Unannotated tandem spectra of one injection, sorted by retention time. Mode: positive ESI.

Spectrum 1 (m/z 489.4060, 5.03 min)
mz,intensity
59.0646,27
195.0358,10
237.0858,5
295.1399,8
429.0176,6
447.3499,4
447.3723,2
447.4022,7
489.4024,100

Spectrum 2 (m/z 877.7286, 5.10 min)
mz,intensity
575.5004,1
575.5242,1
576.5099,2
577.5211,6
578.5226,11
579.5309,1
580.5356,1
595.4909,1
597.4842,2
599.4837,1
600.5078,1
602.5399,1
603.5355,4
604.5372,8
621.4849,1
859.6537,1
860.7857,1
875.0013,1
877.7320,100

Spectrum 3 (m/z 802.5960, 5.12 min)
mz,intensity
124.9998,1
184.0737,23
220.1793,1
590.4510,1
608.4683,16
784.4982,1
784.5839,100
802.5911,81

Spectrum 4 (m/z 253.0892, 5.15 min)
mz,intensity
59.0640,44
59.0879,2
88.9386,4
114.9519,4
116.9687,79
134.9791,7
152.9897,3
195.0361,100
253.0907,8

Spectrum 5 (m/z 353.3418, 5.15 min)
mz,intensity
57.0731,4
69.0714,36
116.9694,6
146.8756,13
148.8877,21
232.9857,37
250.9954,20
285.2780,41
293.0060,48
293.0343,7
311.0216,15
353.3405,100

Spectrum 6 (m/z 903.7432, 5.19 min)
mz,intensity
576.5128,1
601.5227,2
602.5253,4
603.5364,8
604.5402,16
605.5464,2
606.5575,3
621.4863,1
623.5099,1
886.7934,1
900.8790,1
900.9351,1
903.7464,100

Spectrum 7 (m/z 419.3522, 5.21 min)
mz,intensity
57.0713,4
59.0621,2
71.0879,5
84.0822,2
85.1025,6
121.0289,6
127.1509,10
141.0560,2
141.0772,3
149.0236,100
153.0551,20
153.0691,6
195.0359,6
225.1709,2
253.1350,1
275.1667,17
293.1721,5
299.0126,3
314.9885,9
315.0139,2
336.1466,3
336.1718,2
336.2226,13
336.2395,5
359.0015,2
359.0343,5
359.0496,4
419.3513,93

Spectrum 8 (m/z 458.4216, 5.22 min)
mz,intensity
67.0587,1
98.0986,1
116.1179,1
156.1369,4
174.1489,13
192.1623,1
264.1754,1
325.3112,10
440.3989,1
441.3253,1
458.4210,100

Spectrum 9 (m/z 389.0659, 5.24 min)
mz,intensity
116.9686,32
134.9784,5
152.9883,2
195.0364,100
329.0089,2
371.0552,18
389.0668,5

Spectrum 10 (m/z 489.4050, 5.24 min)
mz,intensity
59.0618,39
59.0663,20
116.9689,56
195.0383,34
237.0742,4
295.1481,27
429.3724,21
431.3925,27
489.4027,100

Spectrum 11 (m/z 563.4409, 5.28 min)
mz,intensity
59.0626,100
195.0369,55
369.0622,76

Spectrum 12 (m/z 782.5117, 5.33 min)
mz,intensity
184.0727,4
217.1581,1
219.1744,9
260.1658,10
303.1699,6
346.1790,8
564.3424,13
641.5013,1
665.4716,1
724.5419,3
724.5666,2
780.0521,2
782.5124,100

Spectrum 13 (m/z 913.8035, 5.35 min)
mz,intensity
59.0652,6
615.5046,1
616.4964,2
910.9343,5
913.8015,100

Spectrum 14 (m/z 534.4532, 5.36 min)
mz,intensity
88.0817,3
106.0875,35
165.0950,27
195.0371,27
427.0908,29
439.1271,5
439.1441,17
517.2510,5
534.4577,100

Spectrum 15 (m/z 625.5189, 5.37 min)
mz,intensity
116.9690,3
119.0860,1
133.0989,1
134.9779,1
135.1154,1
195.0360,37
203.1814,1
265.2527,1
269.2225,1
339.2902,10
393.3004,1
431.3541,2
565.4357,1
623.5359,1
625.5208,100

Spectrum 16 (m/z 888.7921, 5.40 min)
mz,intensity
59.0636,3
184.0757,1
263.2394,1
362.2770,3
575.5156,4
587.5069,1
589.4913,4
589.5256,13
591.5370,17
601.5278,15
603.5320,3
615.5028,4
615.5237,4
626.5226,3
627.5341,3
628.5334,12
705.4997,2
705.5205,5
705.5471,1
829.5004,27
830.6005,2
853.7365,4
870.5342,1
870.5992,3
871.7248,2
871.7722,5
885.7573,9
888.8002,100

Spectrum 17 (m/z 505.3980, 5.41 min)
mz,intensity
59.0646,33
59.0767,8
165.0898,2
165.1016,11
167.0722,23
427.3611,7
445.3789,100
457.3666,8
463.3814,15
475.3094,12

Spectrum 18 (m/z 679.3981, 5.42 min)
mz,intensity
59.0661,18
59.0826,2
619.1957,23
621.3342,16
679.4006,100

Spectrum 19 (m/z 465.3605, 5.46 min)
mz,intensity
138.0593,1
164.1162,2
165.0909,8
166.0645,9
166.0924,4
167.0723,2
191.1089,2
195.0351,2
195.0473,2
233.1548,2
402.3563,6
429.3711,5
430.3770,100
432.3609,37
448.3835,2
465.3556,14

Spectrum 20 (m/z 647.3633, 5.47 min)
mz,intensity
187.0366,33
201.0454,40
217.0200,11
259.0673,15
451.9108,16
452.9759,8
453.1011,28
453.3334,100
453.3675,80
453.4034,20
542.8842,13
629.0070,19
647.3561,98

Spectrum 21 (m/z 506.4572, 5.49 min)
mz,intensity
59.0637,22
59.0773,5
60.0812,5
60.0889,5
165.0930,9
167.0702,26
168.0719,18
168.0949,6
178.0933,6
210.0974,13
428.3637,14
430.3811,26
430.3965,5
448.3896,5
488.3855,5
488.4213,21
506.4528,100

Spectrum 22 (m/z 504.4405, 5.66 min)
mz,intensity
111.1189,2
122.1211,1
143.0774,3
151.0749,11
159.0866,1
165.0918,25
165.1063,4
166.0843,13
167.0758,7
168.0743,2
203.1038,10
205.1171,2
209.1183,5
217.1248,12
415.3586,13
417.3674,7
427.3584,61
428.3654,16
429.3688,7
432.3555,7
433.3723,9
444.3808,100
444.4290,14
445.3673,27
487.3888,7
504.4441,73

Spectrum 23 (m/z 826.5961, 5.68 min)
mz,intensity
184.0738,12
370.1786,1
588.3458,1
621.4786,1
632.1706,1
643.4713,8
767.4623,9
806.5135,7
808.5890,26
826.5953,100

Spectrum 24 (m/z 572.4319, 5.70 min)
mz,intensity
135.0905,1
137.0944,1
149.0954,1
163.1115,1
165.0903,8
191.1069,1
205.1233,2
264.2675,1
282.2819,2
303.2328,2
344.1810,1
358.2029,1
383.3767,3
414.3412,1
429.3741,39
447.3849,18
452.3910,1
480.3869,1
526.4283,9
526.4708,1
536.5156,1
537.4520,1
544.4402,3
554.4172,8
554.4445,1
554.5188,3
557.1542,1
572.4299,100

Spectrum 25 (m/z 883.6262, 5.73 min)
mz,intensity
100.1138,7
184.0741,13
195.0338,4
219.1742,7
446.1570,4
446.1723,6
447.1587,25
605.3598,2
629.3001,7
664.3305,9
665.3368,3
693.4862,33
693.5148,8
744.4576,11
766.5145,14
786.5432,13
786.5801,11
817.4854,11
823.5190,9
823.5524,20
825.5887,3
876.5474,18
883.6340,100

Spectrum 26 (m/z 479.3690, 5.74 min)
mz,intensity
109.0679,5
125.0600,37
127.0728,24
139.0731,14
141.0589,4
155.0730,62
173.0799,35
187.1118,4
307.3008,16
363.3249,38
391.3673,18
396.2880,24
419.3565,100
433.3736,29
443.3535,39
461.3643,26

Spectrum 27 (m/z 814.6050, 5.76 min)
mz,intensity
184.0735,18
609.4833,2
629.5545,1
631.4754,14
755.4663,13
756.5558,100
778.5768,1
781.5651,1

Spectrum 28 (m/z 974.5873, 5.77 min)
mz,intensity
184.0739,11
756.5980,1
780.5568,100
853.5769,1
974.5833,29

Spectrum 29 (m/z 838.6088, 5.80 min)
mz,intensity
184.0730,18
503.3538,1
526.3357,2
653.5544,4
655.5551,1
778.5070,2
779.5244,3
780.5550,100
780.6315,2
820.6321,2

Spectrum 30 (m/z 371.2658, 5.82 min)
mz,intensity
111.0428,3
116.9694,42
118.9200,5
118.9291,9
118.9841,6
134.9774,16
136.9312,2
162.9465,32
184.8563,22
195.0342,100
222.0264,4
241.1871,10
264.2760,19
310.9984,17
329.0104,35
329.0305,14
353.0370,15
355.0702,6
362.2619,26
371.2681,54

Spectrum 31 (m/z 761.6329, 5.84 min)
mz,intensity
184.0734,37
185.0731,2
620.5327,2
685.5684,4
703.5747,100
761.6293,13

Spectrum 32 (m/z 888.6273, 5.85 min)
mz,intensity
184.0739,3
269.2255,1
270.2280,1
341.3052,6
342.3090,6
627.5356,17
628.5397,100
806.5759,2
830.5718,9
870.5602,1

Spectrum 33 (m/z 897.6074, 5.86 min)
mz,intensity
184.0734,21
341.3033,1
342.3067,1
599.5016,2
600.5038,2
627.5471,1
628.5392,8
703.5778,100
880.7719,2
897.6080,15

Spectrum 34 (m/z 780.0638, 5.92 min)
mz,intensity
184.0726,100
185.0796,7
596.4745,27
720.4758,17
744.6118,9
763.2728,18

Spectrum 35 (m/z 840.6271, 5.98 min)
mz,intensity
184.0734,18
580.5332,2
627.5350,8
651.5331,1
653.5558,2
655.5667,8
657.4926,2
781.4720,3
782.5706,100
822.6004,5

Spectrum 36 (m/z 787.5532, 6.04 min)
mz,intensity
184.0747,13
185.0741,1
478.3393,6
514.8228,2
602.5182,8
603.4883,3
624.5115,5
662.1201,5
708.4588,1
729.5810,11
744.4792,4
785.0744,1
787.5624,100

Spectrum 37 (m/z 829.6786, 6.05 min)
mz,intensity
146.9819,4
184.0727,6
624.5068,9
645.4879,11
646.4907,85
769.4813,8
770.4835,100
826.9244,4
829.6733,8

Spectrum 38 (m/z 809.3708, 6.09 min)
mz,intensity
125.0008,6
184.0735,100
185.0758,31
186.0778,17
806.5696,21
807.0241,4

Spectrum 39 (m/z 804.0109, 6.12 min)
mz,intensity
86.0987,45
87.1104,14
184.0730,85
198.0884,26
732.6198,27
745.4833,18
782.5764,100
783.5612,19
783.5839,69
784.5751,53
801.1973,9

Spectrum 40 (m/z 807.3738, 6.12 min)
mz,intensity
125.0000,3
184.0738,100
185.0763,15
805.0165,6

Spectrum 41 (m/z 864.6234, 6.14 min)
mz,intensity
184.0736,12
806.5723,100
864.6232,12

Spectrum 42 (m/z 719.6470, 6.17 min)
mz,intensity
86.0991,1
125.0006,3
184.0739,100
185.0769,31
186.0780,15
701.5862,3
717.3179,2

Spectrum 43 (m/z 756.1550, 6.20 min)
mz,intensity
124.9988,8
184.0737,100

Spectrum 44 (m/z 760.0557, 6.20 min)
mz,intensity
86.0987,2
125.0006,5
184.0745,100
185.0768,18
757.1659,4

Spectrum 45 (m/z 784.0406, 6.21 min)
mz,intensity
86.0991,2
125.0008,5
184.0746,100
185.0770,18
781.0883,5

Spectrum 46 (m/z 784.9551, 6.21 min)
mz,intensity
86.0989,2
125.0005,5
184.0744,100
185.0770,29
186.0786,10
782.0895,4

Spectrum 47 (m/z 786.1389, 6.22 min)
mz,intensity
86.0984,4
125.0002,5
127.0042,2
184.0739,100
185.0779,40
186.0774,24
187.0800,2
783.0968,4
784.5719,10
784.6097,2

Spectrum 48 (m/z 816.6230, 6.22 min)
mz,intensity
184.0742,22
496.3322,1
758.5715,100
816.6166,12

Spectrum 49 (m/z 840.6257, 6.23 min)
mz,intensity
184.0736,21
502.3265,2
655.5862,1
782.5732,100
840.6234,14

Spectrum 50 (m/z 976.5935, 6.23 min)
mz,intensity
184.0746,14
782.5717,100
976.6024,13

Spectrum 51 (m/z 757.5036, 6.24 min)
mz,intensity
124.9999,1
125.0101,1
166.0629,2
184.0733,100
185.0806,4
496.3408,1

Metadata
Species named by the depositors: Homo sapiens/Rattus norvegicus
Method: QTOF positive mode
Project: Metabolomics Workbench ST000661 - GNPS - CHOICE clinical weight loss study
Repository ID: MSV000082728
